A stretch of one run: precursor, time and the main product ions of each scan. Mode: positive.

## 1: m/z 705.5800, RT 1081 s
(184.073 999)
(185.077 271)
(186.077 104)

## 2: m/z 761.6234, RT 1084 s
(184.065 962)
(478.309 159)
(502.360 100)
(526.407 111)
(578.519 84)
(634.191 225)
(702.577 609)
(703.540 284)
(743.566 999)
(744.618 116)

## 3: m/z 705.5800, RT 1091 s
(184.073 999)
(185.077 262)
(186.077 118)

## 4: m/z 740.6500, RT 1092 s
(183.965 999)
(184.969 248)
(185.974 76)
(710.660 49)
(722.543 101)

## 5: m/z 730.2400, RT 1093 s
(183.977 999)
(237.001 150)
(681.022 780)
(711.495 82)

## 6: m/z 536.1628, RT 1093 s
(147.066 213)
(149.045 364)
(221.084 135)
(223.063 89)
(281.051 999)
(299.061 446)
(326.965 159)
(341.017 164)
(344.976 125)
(415.036 397)

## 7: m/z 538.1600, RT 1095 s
(147.065 369)
(149.045 596)
(281.051 918)
(282.051 419)
(283.048 999)
(299.061 390)
(300.062 206)
(301.059 471)
(343.015 200)
(417.034 817)

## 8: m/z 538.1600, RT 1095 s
(280.987 119)
(282.032 63)
(283.012 170)
(505.025 437)
(521.032 999)

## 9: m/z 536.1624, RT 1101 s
(147.065 215)
(149.045 343)
(221.084 133)
(223.063 86)
(281.051 999)
(299.061 443)
(326.965 127)
(341.017 166)
(344.975 105)
(415.036 459)

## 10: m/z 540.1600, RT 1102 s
(147.065 273)
(149.044 421)
(151.041 291)
(281.050 259)
(282.051 258)
(283.048 999)
(284.048 384)
(285.045 391)
(301.058 438)
(419.031 505)

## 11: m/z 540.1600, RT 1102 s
(282.042 49)
(283.009 159)
(283.978 60)
(284.972 73)
(507.020 421)
(522.429 109)
(523.072 999)

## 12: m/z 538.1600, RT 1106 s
(147.065 304)
(149.044 576)
(281.050 792)
(282.051 391)
(283.048 999)
(299.061 350)
(300.061 199)
(301.058 474)
(343.015 194)
(417.033 772)

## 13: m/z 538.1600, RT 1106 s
(281.108 102)
(282.062 62)
(283.088 176)
(504.219 41)
(505.121 500)
(520.490 136)
(521.155 999)

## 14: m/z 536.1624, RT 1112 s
(147.065 208)
(149.044 347)
(221.084 125)
(223.063 91)
(281.050 999)
(299.061 419)
(326.965 133)
(341.017 159)
(344.975 104)
(415.035 430)

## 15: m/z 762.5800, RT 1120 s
(184.073 999)
(185.077 445)
(186.077 468)
(187.081 103)

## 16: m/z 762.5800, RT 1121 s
(183.991 999)
(184.979 484)
(185.970 544)
(187.066 131)

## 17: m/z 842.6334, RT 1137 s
(146.982 353)
(184.073 757)
(513.233 86)
(637.516 190)
(659.500 999)
(727.288 43)
(783.492 124)

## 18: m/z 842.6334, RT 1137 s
(184.019 42)
(659.439 110)
(783.410 999)
(784.452 582)

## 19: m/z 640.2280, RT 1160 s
(237.026 999)
(311.045 151)
(355.019 43)
(371.028 126)
(385.034 50)
(459.022 41)

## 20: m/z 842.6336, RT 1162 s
(184.099 169)
(657.589 146)
(782.935 57)
(783.580 369)
(784.593 999)
(790.591 42)

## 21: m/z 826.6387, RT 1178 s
(184.158 528)
(464.338 154)
(641.528 273)
(683.259 139)
(685.440 116)
(757.467 203)
(767.427 987)
(768.610 999)
(784.570 114)
(794.622 125)

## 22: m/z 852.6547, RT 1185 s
(464.386 103)
(490.296 153)
(771.017 57)
(791.831 56)
(792.819 65)
(793.471 399)
(794.580 999)
(796.395 46)
(833.700 66)
(835.296 100)

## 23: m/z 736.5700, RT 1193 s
(184.073 999)
(185.077 260)
(186.077 103)

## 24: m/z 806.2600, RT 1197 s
(184.073 82)
(237.079 999)
(238.079 256)
(239.075 283)
(311.097 59)

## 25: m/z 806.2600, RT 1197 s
(237.061 185)
(238.071 50)
(239.109 66)
(756.462 131)
(757.164 999)

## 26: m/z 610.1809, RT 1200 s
(147.065 69)
(149.045 126)
(221.084 343)
(266.999 160)
(281.051 230)
(285.009 159)
(299.061 99)
(355.069 999)
(400.984 167)
(415.036 109)

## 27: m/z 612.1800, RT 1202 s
(149.045 165)
(221.084 358)
(266.998 136)
(281.051 213)
(283.048 132)
(285.009 142)
(355.069 644)
(356.070 451)
(357.067 999)
(402.982 178)

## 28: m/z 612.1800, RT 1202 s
(221.088 45)
(355.000 539)
(356.040 414)
(357.006 999)
(373.040 51)
(579.039 69)

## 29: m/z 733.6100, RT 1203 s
(184.073 999)
(185.077 256)
(186.077 108)

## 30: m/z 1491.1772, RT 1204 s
(731.515 557)
(760.502 798)
(774.509 97)
(943.509 999)

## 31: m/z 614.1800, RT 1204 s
(149.044 227)
(221.084 340)
(223.080 358)
(268.995 261)
(283.048 290)
(287.006 251)
(356.070 263)
(357.067 999)
(358.067 491)
(359.064 573)

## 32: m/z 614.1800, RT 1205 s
(222.971 46)
(282.975 66)
(354.999 180)
(356.029 266)
(356.994 999)
(358.000 511)
(359.002 639)
(373.015 51)
(581.069 96)
(597.062 42)

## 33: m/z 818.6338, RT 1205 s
(184.004 109)
(759.508 171)
(760.489 999)

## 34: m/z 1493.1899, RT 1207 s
(731.461 305)
(732.486 567)
(733.494 260)
(760.432 402)
(761.477 740)
(762.474 452)
(775.454 68)
(943.544 368)
(944.511 999)
(945.525 762)

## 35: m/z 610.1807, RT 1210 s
(147.065 65)
(149.045 114)
(221.084 327)
(266.998 142)
(281.051 221)
(285.009 149)
(299.061 101)
(355.069 999)
(400.984 157)
(415.036 102)

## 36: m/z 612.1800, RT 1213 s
(149.044 257)
(221.084 513)
(223.080 237)
(266.998 245)
(281.050 274)
(285.009 232)
(355.069 608)
(356.070 355)
(357.067 999)
(402.982 277)

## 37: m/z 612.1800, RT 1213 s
(221.066 65)
(355.018 546)
(356.019 393)
(357.018 999)
(373.057 53)
(579.052 107)
(595.000 48)

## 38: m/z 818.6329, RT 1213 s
(184.100 132)
(759.481 102)
(760.571 999)

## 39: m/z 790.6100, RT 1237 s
(125.000 43)
(184.073 999)
(185.077 415)
(186.077 394)
(187.081 92)

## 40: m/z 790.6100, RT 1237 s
(183.962 999)
(184.960 488)
(185.975 455)
(187.043 110)

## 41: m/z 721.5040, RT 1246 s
(184.116 999)
(186.147 83)
(280.278 117)
(282.007 99)
(555.469 41)
(580.455 72)
(597.578 72)
(663.431 154)
(703.791 40)

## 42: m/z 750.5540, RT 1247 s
(146.981 110)
(184.073 999)
(185.077 224)
(186.078 78)
(495.266 245)
(551.328 380)
(607.390 306)
(663.449 90)

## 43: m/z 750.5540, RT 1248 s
(184.011 230)
(184.978 59)
(364.208 49)
(390.307 65)
(392.382 44)
(607.332 124)
(625.478 165)
(626.510 144)
(663.363 999)

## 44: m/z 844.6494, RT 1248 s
(183.976 450)
(550.348 79)
(659.596 296)
(785.444 603)
(786.587 999)

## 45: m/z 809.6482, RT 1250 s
(184.049 999)
(625.517 117)
(626.520 82)
(749.473 616)
(750.490 370)
(791.693 155)

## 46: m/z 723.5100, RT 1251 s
(183.978 115)
(185.057 44)
(186.126 46)
(598.575 151)
(599.409 168)
(608.483 60)
(663.336 476)
(664.419 999)
(705.676 42)
(723.510 101)

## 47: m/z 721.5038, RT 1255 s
(184.073 999)
(185.077 253)
(186.077 169)

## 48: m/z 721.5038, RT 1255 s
(183.960 999)
(184.970 406)
(186.065 254)
(480.376 70)

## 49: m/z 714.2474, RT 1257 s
(207.014 63)
(237.038 999)
(311.082 133)
(355.040 69)
(371.072 116)
(385.053 53)
(445.067 54)
(459.053 47)
(607.202 43)

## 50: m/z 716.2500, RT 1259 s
(237.079 999)
(238.080 296)
(239.076 343)
(311.097 49)

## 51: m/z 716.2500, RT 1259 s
(207.048 60)
(237.053 999)
(238.049 332)
(239.050 418)
(311.032 108)
(313.191 54)
(355.086 49)
(357.136 48)
(371.081 56)
(373.058 83)

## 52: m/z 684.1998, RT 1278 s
(149.045 201)
(207.032 120)
(221.084 420)
(225.043 178)
(281.051 182)
(341.017 999)
(355.069 569)
(359.028 450)
(400.984 145)
(429.088 352)

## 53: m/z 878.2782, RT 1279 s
(237.079 270)
(607.177 65)
(828.233 102)
(829.192 999)

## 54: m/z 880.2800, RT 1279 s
(163.060 50)
(237.079 999)
(238.079 259)
(239.075 215)
(311.097 51)

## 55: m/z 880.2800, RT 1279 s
(237.018 169)
(238.034 57)
(239.034 52)
(609.120 51)
(830.273 143)
(831.137 999)

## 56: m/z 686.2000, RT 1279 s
(149.045 376)
(221.084 609)
(341.017 909)
(342.018 519)
(343.015 999)
(355.069 462)
(357.067 507)
(359.028 417)
(361.026 446)
(431.086 325)

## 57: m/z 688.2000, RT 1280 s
(221.084 350)
(223.080 284)
(341.017 360)
(342.018 341)
(343.015 999)
(344.015 414)
(345.013 411)
(357.067 526)
(361.026 459)
(431.086 324)

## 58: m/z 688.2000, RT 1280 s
(343.001 164)
(344.026 82)
(357.076 200)
(358.046 99)
(359.052 117)
(429.105 142)
(430.094 276)
(431.070 999)
(432.065 597)
(433.063 942)

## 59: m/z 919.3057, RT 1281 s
(492.441 147)
(787.539 118)
(834.472 999)
(837.564 54)
(858.485 56)
(859.473 242)
(860.635 190)
(861.513 130)
(883.523 60)
(901.580 107)

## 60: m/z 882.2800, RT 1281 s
(163.060 59)
(237.079 999)
(238.080 470)
(239.076 567)
(240.077 109)
(311.097 50)
(313.095 59)

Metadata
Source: Homo sapiens
MS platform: LTQ Velos ETD
Clinical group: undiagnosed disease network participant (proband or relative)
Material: blood plasma
Method: LC-MS/MS lipidomics, positive mode
Study: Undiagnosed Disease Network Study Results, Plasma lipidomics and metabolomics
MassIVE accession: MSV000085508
